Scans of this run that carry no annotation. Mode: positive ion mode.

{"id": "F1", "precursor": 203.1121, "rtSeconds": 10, "mzs": [82.9988, 143.0556, 101.0095, 143.0206, 101.9507, 161.0963, 128.9541, 160.0994, 100.1151, 186.1178, 142.9765, 102.9647, 161.9716, 102.0916, 186.0509, 143.0783, 173.1082, 168.1008, 185.0822, 162.0312, 186.0724, 146.0818, 125.0215, 162.0057, 145.0600, 157.0955, 60.0498, 188.1282], "intensities": [100, 98, 92, 27, 18, 17, 15, 14, 13, 12, 11, 11, 10, 10, 10, 10, 9, 9, 9, 8, 8, 8, 8, 7, 7, 6, 6, 6]}

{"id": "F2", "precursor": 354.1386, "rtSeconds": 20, "mzs": [131.0285, 247.1071, 337.0993, 189.0676, 59.0495, 317.0446, 265.1169, 337.1343, 319.1023, 171.0579], "intensities": [100, 32, 10, 10, 7, 4, 4, 3, 2, 2]}

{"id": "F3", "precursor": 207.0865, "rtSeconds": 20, "mzs": [189.0436, 178.0542, 133.0618, 179.0623, 117.0141, 151.0653, 165.0884, 125.0207, 190.0403, 190.0592, 73.0235, 161.0163, 161.0647, 137.0581, 130.0484, 119.0654, 55.0219, 189.0736, 189.0872, 132.0462, 115.0582, 104.0530, 161.0569, 73.0620, 165.0987, 161.0745, 130.0573, 130.0774], "intensities": [100, 69, 60, 56, 52, 51, 44, 31, 29, 29, 27, 26, 26, 24, 24, 23, 21, 19, 19, 16, 15, 14, 13, 12, 9, 9, 8, 8]}

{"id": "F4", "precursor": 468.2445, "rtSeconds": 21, "mzs": [433.2051, 451.1712, 217.1062, 451.2155, 173.0804, 155.0709, 395.1025, 389.1844, 331.1331, 261.1323, 323.1711, 415.3030, 345.1530, 433.3158, 377.0942, 235.1159, 111.0442, 451.3327, 387.1884, 283.1707, 433.1519, 199.0954, 175.0182, 466.7390], "intensities": [100, 73, 61, 56, 32, 23, 19, 15, 12, 12, 11, 10, 10, 7, 7, 7, 6, 5, 4, 4, 3, 3, 3, 2]}

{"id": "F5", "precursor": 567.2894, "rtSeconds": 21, "mzs": [567.2877, 433.2132, 217.1084, 262.9273, 260.9265, 173.0811, 477.2392, 558.7867, 550.3176, 345.1530, 468.9240, 259.0849, 549.7628, 261.1372, 403.0659, 507.2632, 561.2563, 550.2399, 549.7769, 316.1503, 155.0696, 402.8936, 344.9892, 363.1110, 389.1758, 485.0201, 467.2262, 447.0928], "intensities": [100, 14, 13, 12, 10, 10, 8, 8, 7, 6, 6, 5, 5, 5, 5, 5, 4, 4, 4, 4, 4, 4, 3, 3, 3, 3, 3, 3]}

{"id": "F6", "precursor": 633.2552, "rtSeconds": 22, "mzs": [633.2514, 299.1406, 333.1459, 301.1219, 551.2079, 616.2503, 597.2329, 469.0894, 300.9485, 551.0248, 283.1073, 429.1634, 615.2214, 301.1429, 300.1426, 315.1292, 468.9606, 468.8943, 515.2150, 550.9770, 136.9426, 253.0819, 513.2085, 114.8931, 285.1236, 387.0820, 244.9546, 453.2192], "intensities": [100, 10, 7, 6, 5, 4, 4, 4, 3, 3, 3, 3, 3, 3, 3, 3, 3, 2, 2, 2, 2, 2, 2, 2, 2, 2, 2, 2]}

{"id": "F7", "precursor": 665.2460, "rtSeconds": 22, "mzs": [647.2310, 529.2087, 605.2318, 315.1348, 443.1409, 587.2162, 501.0285, 629.2208, 315.0990, 292.8805, 567.0586, 461.1674, 136.9394, 583.0316, 485.0425, 605.0250, 276.9028, 627.2121, 114.8922, 112.8952, 333.1072, 547.2147, 337.0598, 569.1963, 188.0754, 138.9360, 582.8665, 302.9438], "intensities": [100, 71, 68, 62, 52, 51, 48, 33, 32, 29, 27, 25, 24, 24, 22, 22, 22, 22, 19, 19, 19, 19, 18, 18, 17, 17, 16, 16]}

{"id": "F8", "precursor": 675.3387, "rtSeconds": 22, "mzs": [511.1571, 615.2582, 657.1608, 292.8770, 136.9409, 330.9561, 495.1892, 316.9151, 592.9332, 511.2618, 300.9515, 276.9097, 577.2286, 615.0914, 482.9133, 510.9393, 495.1644, 294.8628, 217.1038, 112.8954, 307.0209, 464.9543, 657.1959, 576.9688, 399.0443, 356.0363, 511.2754, 411.0956], "intensities": [100, 82, 79, 59, 48, 48, 37, 35, 34, 33, 32, 31, 29, 28, 27, 26, 26, 25, 23, 22, 21, 20, 20, 18, 18, 17, 16, 16]}

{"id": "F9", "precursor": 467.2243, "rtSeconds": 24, "mzs": [467.2259, 302.9451, 414.3016, 138.9377, 220.9429, 450.3191, 136.9404, 432.3182, 286.9751, 218.9446, 284.9738, 300.9467, 316.9165, 384.9497, 202.9713, 339.2661, 303.0396, 204.9677, 302.9030, 286.9293, 450.1516, 407.0731, 160.8993, 368.9822, 406.9108, 303.1218, 234.9177, 382.9472], "intensities": [100, 10, 6, 6, 5, 4, 3, 3, 2, 2, 2, 2, 1, 1, 1, 1, 1, 1, 1, 1, 1, 1, 1, 1, 1, 1, 1, 1]}

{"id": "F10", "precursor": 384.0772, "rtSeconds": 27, "mzs": [384.0796, 200.0373, 138.0540, 366.0653, 293.9779, 236.0119, 320.1374, 153.0788, 136.9424, 233.9825, 337.9770, 216.9775, 301.9514, 202.9667, 190.0860, 218.9454, 136.0376, 303.1858, 286.1145, 206.0506, 219.9450, 203.9732, 367.2554, 367.2481, 367.2738, 137.9408, 217.0049, 223.9699], "intensities": [100, 12, 9, 5, 4, 4, 2, 2, 2, 2, 2, 1, 1, 1, 1, 1, 1, 1, 1, 1, 1, 1, 1, 1, 1, 1, 1, 1]}

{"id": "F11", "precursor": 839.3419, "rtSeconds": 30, "mzs": [453.1664, 425.1359, 839.3394], "intensities": [100, 53, 17]}

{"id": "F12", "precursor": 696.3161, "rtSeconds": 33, "mzs": [415.2130, 696.3187, 432.2387, 310.1419, 453.1681, 454.1740, 437.2001, 119.0845, 282.2047, 438.1876, 281.1437, 636.0673, 282.1773, 409.1563, 282.1551, 634.1209, 636.1873, 634.1388, 265.1935, 581.5464, 282.2390, 135.0805, 409.1742, 579.5389, 281.2006, 438.2129, 411.1757, 281.1936], "intensities": [100, 68, 54, 51, 40, 39, 21, 14, 10, 9, 8, 7, 6, 6, 5, 5, 5, 5, 5, 4, 4, 4, 4, 4, 3, 3, 3, 3]}

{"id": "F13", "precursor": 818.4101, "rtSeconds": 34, "mzs": [415.2125, 432.2390, 387.1806, 818.4110, 404.2077, 119.0864, 281.1383, 135.0809, 267.1227], "intensities": [100, 48, 27, 27, 16, 12, 6, 3, 2]}

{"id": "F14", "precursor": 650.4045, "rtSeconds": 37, "mzs": [235.1808, 650.3993, 236.1835, 219.1743, 415.2132, 437.1908, 86.0975, 236.1388, 119.0853], "intensities": [100, 80, 63, 30, 9, 4, 3, 2, 2]}

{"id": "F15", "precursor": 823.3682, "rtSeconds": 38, "mzs": [437.1940, 823.3735, 409.1631], "intensities": [100, 33, 12]}

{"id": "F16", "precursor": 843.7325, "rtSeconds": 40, "mzs": [453.1670, 432.2382, 429.2929, 416.2209, 433.2406, 453.2014, 415.2234, 455.1791, 415.2051, 119.0871, 457.1793, 437.2040, 429.3061, 416.1993, 429.2473], "intensities": [100, 71, 71, 70, 41, 36, 35, 27, 26, 23, 18, 18, 18, 17, 9]}

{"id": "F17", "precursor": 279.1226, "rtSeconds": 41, "mzs": [98.9758, 158.9973, 159.0331, 149.0238, 201.0452, 219.0541, 219.0888, 219.0166, 205.0856, 133.0647, 173.0499, 261.2115, 196.1070, 69.0356, 183.0366, 135.1136, 67.0557, 121.0300], "intensities": [100, 70, 54, 42, 34, 28, 15, 15, 6, 4, 4, 4, 3, 3, 2, 2, 2, 2]}

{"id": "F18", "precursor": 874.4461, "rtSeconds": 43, "mzs": [460.2682, 415.2110, 443.2068, 874.4371, 432.2390, 119.0854, 281.1380, 459.1810], "intensities": [100, 48, 29, 12, 9, 8, 3, 3]}

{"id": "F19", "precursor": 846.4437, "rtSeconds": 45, "mzs": [415.2113, 432.2381, 846.4410, 119.0862, 281.1394, 135.0811, 397.2025, 295.1183], "intensities": [100, 28, 12, 11, 11, 4, 3, 3]}

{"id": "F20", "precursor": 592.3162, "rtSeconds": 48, "mzs": [592.3162, 451.1664, 493.2125, 100.1137, 395.1011, 433.1548, 331.1309, 387.1943, 377.0922, 88.1148, 178.1246], "intensities": [100, 19, 13, 4, 3, 3, 2, 2, 1, 1, 1]}

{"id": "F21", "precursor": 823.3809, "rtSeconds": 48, "mzs": [437.1945, 823.3790, 409.1755, 438.1995], "intensities": [100, 48, 24, 2]}

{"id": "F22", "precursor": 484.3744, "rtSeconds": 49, "mzs": [100.1137, 88.1140, 251.1278, 449.3647, 431.3489, 88.0770, 133.0649, 467.3733, 413.3445, 403.3598, 83.0875, 385.2052, 119.0871, 397.2068, 389.3413, 263.1285, 482.7683, 55.0588, 283.1783, 291.2265, 70.0692, 133.0899], "intensities": [100, 48, 40, 25, 25, 24, 23, 19, 19, 13, 8, 8, 8, 8, 4, 4, 4, 3, 3, 3, 3, 3]}

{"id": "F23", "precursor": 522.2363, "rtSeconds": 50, "mzs": [449.1501, 393.0871, 522.2415, 337.0235, 505.2091, 260.9928, 437.1906, 460.1847], "intensities": [100, 44, 18, 10, 10, 5, 3, 2]}

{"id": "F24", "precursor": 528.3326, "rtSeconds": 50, "mzs": [528.3317, 100.1135, 429.2290, 468.1389, 415.2121, 119.0868, 133.1017, 511.3908, 493.3858, 472.1293, 83.0872, 114.0933, 475.3690, 295.1535, 394.0806, 511.2229, 334.0668, 248.0256, 260.0162, 135.0807, 149.0926, 483.2251], "intensities": [100, 14, 12, 6, 6, 5, 2, 2, 2, 2, 1, 1, 1, 1, 1, 1, 1, 1, 1, 1, 1, 1]}

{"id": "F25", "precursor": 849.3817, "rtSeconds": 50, "mzs": [435.1733, 437.1945, 849.3810, 417.2190, 416.2164, 415.2115, 418.2215, 434.2484, 433.2429, 453.1644, 435.2436, 119.0863, 432.2402], "intensities": [100, 71, 50, 21, 19, 11, 10, 5, 5, 4, 4, 3, 2]}

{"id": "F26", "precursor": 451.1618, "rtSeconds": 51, "mzs": [451.1634, 395.1035, 331.1302, 433.8869, 433.1563, 387.1949, 377.0926, 175.0151, 434.1809, 275.0688, 339.0389, 165.0302, 321.0305, 98.9847, 181.0279, 227.0485, 117.0122, 391.1445, 231.0750, 320.9182, 147.0229, 369.1904, 391.1700, 391.1999, 433.3272, 119.0836, 313.1217, 432.8798], "intensities": [100, 21, 19, 10, 10, 9, 9, 6, 4, 4, 3, 3, 2, 2, 1, 1, 1, 1, 1, 1, 1, 1, 1, 1, 1, 1, 1, 1]}

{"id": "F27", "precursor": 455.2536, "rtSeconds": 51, "mzs": [455.2544, 59.0638, 438.2382, 119.0859, 120.0883, 453.6941, 420.3358, 438.2194, 438.3230, 239.1477, 438.3443], "intensities": [100, 25, 7, 7, 3, 3, 2, 2, 2, 2, 2]}

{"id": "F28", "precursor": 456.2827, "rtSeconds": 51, "mzs": [88.1143, 439.3435, 421.3322, 88.0770, 403.3240, 59.0629, 385.3071, 375.3288, 156.1385, 119.0884, 439.2460, 357.3221, 261.1112, 100.1142, 171.1129, 253.2063, 397.2060, 133.0660, 279.2348, 135.0794, 239.1450, 223.1704, 305.2472, 303.2186, 60.0685, 295.1981, 289.1356, 60.0834], "intensities": [100, 93, 84, 62, 57, 39, 28, 26, 22, 22, 22, 13, 11, 10, 9, 9, 7, 6, 6, 6, 6, 6, 5, 5, 4, 4, 4, 4]}

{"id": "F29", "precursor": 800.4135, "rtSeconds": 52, "mzs": [415.2092, 369.1819, 800.4192, 432.2369, 386.2105, 119.0865, 313.1205, 251.1333, 399.1967, 219.1015, 281.1425, 386.2396, 201.1270, 133.0640, 740.3615, 343.1251, 397.2226, 135.0794, 281.1317, 438.1930, 402.2295, 263.1357, 397.2016], "intensities": [100, 50, 28, 22, 20, 14, 13, 8, 8, 6, 5, 5, 4, 4, 3, 3, 3, 3, 3, 3, 3, 2, 2]}

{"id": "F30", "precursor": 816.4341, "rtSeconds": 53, "mzs": [415.2110, 251.1272, 385.2010, 432.2399, 816.4336, 402.2274, 133.0654, 119.0857, 281.1412, 367.1921, 474.2884, 135.0806, 397.2043, 756.2634], "intensities": [100, 51, 41, 32, 32, 30, 11, 9, 6, 3, 3, 2, 2, 2]}

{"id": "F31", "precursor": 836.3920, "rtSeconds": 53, "mzs": [422.2155, 421.2126, 438.1967, 437.1935, 415.2111, 405.1592, 452.2110, 776.4188, 288.1462, 819.5718, 287.1466], "intensities": [100, 88, 54, 54, 7, 5, 2, 2, 2, 2, 2]}

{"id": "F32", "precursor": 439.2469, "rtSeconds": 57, "mzs": [119.0854, 439.2499, 261.1136, 133.0662, 403.3257, 421.3375, 263.1302, 338.2055, 422.3298, 100.1134, 386.3116, 111.0432, 422.3577, 256.9989, 129.0542, 83.0514, 305.1746, 361.2054, 398.1139, 385.3126, 91.0593, 340.2017], "intensities": [100, 79, 46, 14, 11, 7, 7, 5, 4, 4, 4, 4, 3, 3, 3, 3, 3, 2, 2, 2, 2, 2]}

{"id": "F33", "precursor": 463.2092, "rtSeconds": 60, "mzs": [463.2083, 446.1314, 59.0644, 422.1751, 403.1443, 433.1794, 433.1932, 428.2345, 417.2191, 227.0238, 100.1148, 428.3250, 364.3174, 359.1947, 305.1329, 381.1129, 149.1271, 237.1607, 117.0076, 197.1669, 433.2200, 418.2086, 120.0879, 119.0878, 399.3144, 136.0849, 445.3260], "intensities": [100, 10, 9, 8, 7, 6, 6, 6, 6, 5, 5, 5, 4, 4, 4, 3, 3, 3, 2, 2, 2, 2, 2, 2, 2, 1, 1]}

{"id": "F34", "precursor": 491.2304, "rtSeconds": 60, "mzs": [491.2340, 431.2423, 473.3600, 59.0635, 432.2218, 100.1118, 387.2640, 184.0786, 403.3625, 392.2392, 455.3401, 408.2329, 455.3621, 395.3284, 377.2596, 357.2833, 88.1098], "intensities": [100, 63, 59, 33, 33, 19, 17, 14, 13, 13, 9, 9, 7, 4, 4, 4, 4]}

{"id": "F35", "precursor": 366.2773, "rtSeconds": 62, "mzs": [100.1134, 366.2779, 267.1731, 98.9851, 88.1133, 211.1093, 88.0773, 155.0470, 83.0876, 279.0937, 55.0571, 265.1516], "intensities": [100, 90, 36, 27, 23, 13, 11, 11, 11, 4, 3, 2]}

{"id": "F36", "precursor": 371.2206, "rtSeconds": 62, "mzs": [289.1569, 268.2661, 59.0638, 185.1335, 371.2239, 315.1342, 157.0991, 145.1020, 353.2196, 133.0588, 270.1423, 203.1464, 104.9911, 311.1786, 221.1556, 177.0203, 119.0905, 83.0830, 129.0567, 88.0798, 101.1127, 174.1300, 159.1232, 100.1148, 134.0681, 293.1769, 289.1783, 272.2003], "intensities": [100, 52, 49, 32, 22, 21, 21, 17, 14, 11, 11, 11, 8, 8, 6, 6, 6, 5, 5, 5, 4, 4, 4, 4, 4, 4, 4, 4]}

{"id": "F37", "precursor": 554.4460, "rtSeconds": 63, "mzs": [481.1748, 554.4380, 519.4026, 425.1140, 537.4138, 501.3923, 537.2408, 195.0410, 537.2232, 279.2325, 100.1141, 369.0514, 483.3824, 313.1176, 483.4010, 277.2142, 373.2792, 391.2864, 494.3432, 409.2903, 495.1767, 221.1512, 345.2914, 455.3921, 355.2572, 405.3019, 295.2268, 187.1485], "intensities": [100, 50, 40, 39, 37, 19, 7, 6, 5, 5, 5, 4, 4, 4, 3, 3, 3, 3, 3, 3, 3, 3, 3, 2, 2, 2, 2, 2]}

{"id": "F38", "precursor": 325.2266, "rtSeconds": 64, "mzs": [325.2238, 59.0640, 265.1479, 208.1693, 280.1554, 149.0253, 267.1530, 307.2116, 307.2581, 280.1733, 98.0954, 180.1829, 241.1148, 180.1710, 279.1607, 98.9841, 95.0881, 226.1830, 307.1657, 121.0985, 267.1816], "intensities": [100, 100, 15, 12, 8, 6, 6, 4, 4, 4, 4, 3, 3, 3, 3, 3, 3, 3, 2, 2, 2]}

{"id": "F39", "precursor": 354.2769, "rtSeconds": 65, "mzs": [88.1135, 354.2773, 267.1726, 98.9851, 88.0762, 211.1101, 155.0474], "intensities": [100, 41, 10, 5, 4, 4, 3]}

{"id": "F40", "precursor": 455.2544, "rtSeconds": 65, "mzs": [455.2532, 59.0635, 438.3432, 437.3533, 337.1973], "intensities": [100, 43, 2, 1, 1]}

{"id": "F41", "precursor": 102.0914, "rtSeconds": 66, "mzs": [60.0475, 102.0932, 60.0836, 58.0693, 74.0982], "intensities": [100, 69, 17, 10, 8]}

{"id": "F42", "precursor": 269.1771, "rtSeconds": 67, "mzs": [100.9888, 98.9850, 269.1778, 213.1144, 157.0515, 212.1136, 156.0536, 155.0445, 233.2309, 252.2308, 82.9787, 144.1553, 163.1497, 80.9728, 213.1345, 210.1704, 57.0709, 69.0753, 227.1071, 99.9928, 211.1147, 81.0732, 123.1170, 177.1630, 109.1030, 149.1271, 100.1128, 143.1527], "intensities": [100, 96, 66, 28, 20, 17, 10, 10, 8, 6, 6, 5, 5, 4, 4, 4, 4, 4, 4, 4, 3, 3, 3, 3, 3, 3, 2, 2]}

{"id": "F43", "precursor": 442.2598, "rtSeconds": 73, "mzs": [397.2004, 442.2595, 263.1279, 119.0861, 133.0658, 100.1112, 135.0785, 407.2481, 207.0999, 199.1105, 85.0305, 407.3037, 59.0631, 173.0893, 343.3123, 274.1451, 425.3186, 389.3081], "intensities": [100, 75, 21, 15, 8, 7, 7, 5, 4, 3, 3, 3, 2, 2, 2, 2, 2, 2]}

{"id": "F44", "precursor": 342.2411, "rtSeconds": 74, "mzs": [342.2435, 307.2603, 325.2751, 301.1417, 240.9837, 325.1828, 174.1353, 301.0807, 100.1145, 149.1337, 180.9783, 133.0678, 165.1268, 152.0617, 119.0922, 109.0963, 241.1231, 221.0539, 95.0839, 325.2348, 289.2493, 159.1148, 267.2314, 141.0975, 249.2257, 59.0626, 181.1308, 175.1542], "intensities": [100, 67, 39, 26, 19, 17, 16, 16, 14, 13, 10, 8, 8, 8, 7, 6, 6, 6, 6, 6, 5, 5, 5, 5, 5, 5, 4, 4]}

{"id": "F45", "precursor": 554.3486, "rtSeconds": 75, "mzs": [554.3466, 413.2704, 519.4041, 455.2422, 100.1128, 542.3291, 537.4137, 119.0845, 501.3932, 483.2524, 537.4322, 507.2488, 496.3241, 263.1281, 397.1972, 391.2892, 483.3984, 279.2331, 187.1551, 403.3612, 211.2052, 104.1058, 552.5907, 133.0989, 391.3576, 371.2339, 365.2317, 437.3622], "intensities": [100, 24, 12, 9, 9, 7, 5, 4, 4, 3, 3, 3, 2, 2, 2, 1, 1, 1, 1, 1, 1, 1, 1, 1, 1, 1, 1, 1]}

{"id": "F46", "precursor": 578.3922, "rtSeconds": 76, "mzs": [520.3405, 578.3943, 184.0729, 502.3294, 104.1071], "intensities": [100, 14, 13, 6, 2]}

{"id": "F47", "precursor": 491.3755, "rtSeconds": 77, "mzs": [431.1747, 491.3788, 375.1090, 184.0749, 223.0544, 473.3452, 335.1759, 271.2091, 279.1147, 455.3542, 319.0446, 166.0642, 473.3633, 375.3280, 241.0644, 456.3258, 100.1140, 104.1065, 319.0634, 437.3429, 59.0633, 215.1427, 474.2990, 147.1177, 86.1008, 297.1372, 60.0823, 489.7640], "intensities": [100, 39, 38, 32, 13, 13, 11, 10, 8, 8, 8, 8, 8, 6, 6, 5, 5, 4, 4, 4, 4, 4, 3, 3, 3, 3, 2, 2]}

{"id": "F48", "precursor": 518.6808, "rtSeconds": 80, "mzs": [455.1949, 459.2437, 100.1145, 88.0775, 184.0715, 88.1143, 146.9808, 502.3185, 459.2714, 456.1913, 455.1670, 319.2004, 104.1091, 98.9896, 313.2666, 488.2562, 95.0912], "intensities": [100, 92, 52, 48, 42, 40, 40, 26, 25, 25, 25, 21, 20, 16, 10, 9, 8]}

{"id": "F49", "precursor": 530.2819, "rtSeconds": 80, "mzs": [530.2850, 389.2689, 100.1124, 431.1744, 281.2489, 479.1830, 88.1135, 520.3389, 249.1130, 513.4141, 83.0869, 317.2745, 88.0774, 477.4017, 263.2433, 471.2391, 269.2302, 203.1773, 119.0875, 103.0437, 157.0491, 133.0995, 330.2756, 528.5974, 455.1880, 133.0633, 299.2659], "intensities": [100, 27, 20, 5, 3, 2, 2, 2, 2, 1, 1, 1, 1, 1, 1, 1, 1, 1, 1, 1, 1, 1, 1, 1, 1, 1, 1]}

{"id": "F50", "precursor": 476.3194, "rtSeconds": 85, "mzs": [431.1767, 476.3242, 74.0987, 459.2545, 432.2252, 375.1284, 441.3288, 393.2200, 319.0557, 100.1144, 416.1346, 435.1263], "intensities": [100, 90, 42, 5, 4, 4, 3, 3, 3, 3, 2, 2]}

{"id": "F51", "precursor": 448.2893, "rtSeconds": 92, "mzs": [448.2920, 403.2335, 329.1598, 431.2088, 185.0809, 259.1563, 361.2243, 157.0133, 217.0352, 139.0033, 129.0181, 273.0950, 348.7241, 213.0794, 340.2081, 269.1378, 431.1691, 225.0436, 413.1078, 349.1844, 413.2896, 89.0591, 133.0860, 100.1137, 177.1115, 147.1194, 430.3617], "intensities": [100, 35, 20, 12, 8, 7, 7, 4, 4, 4, 4, 4, 4, 3, 3, 2, 2, 2, 2, 2, 1, 1, 1, 1, 1, 1, 1]}

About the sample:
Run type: pooled QC
Method: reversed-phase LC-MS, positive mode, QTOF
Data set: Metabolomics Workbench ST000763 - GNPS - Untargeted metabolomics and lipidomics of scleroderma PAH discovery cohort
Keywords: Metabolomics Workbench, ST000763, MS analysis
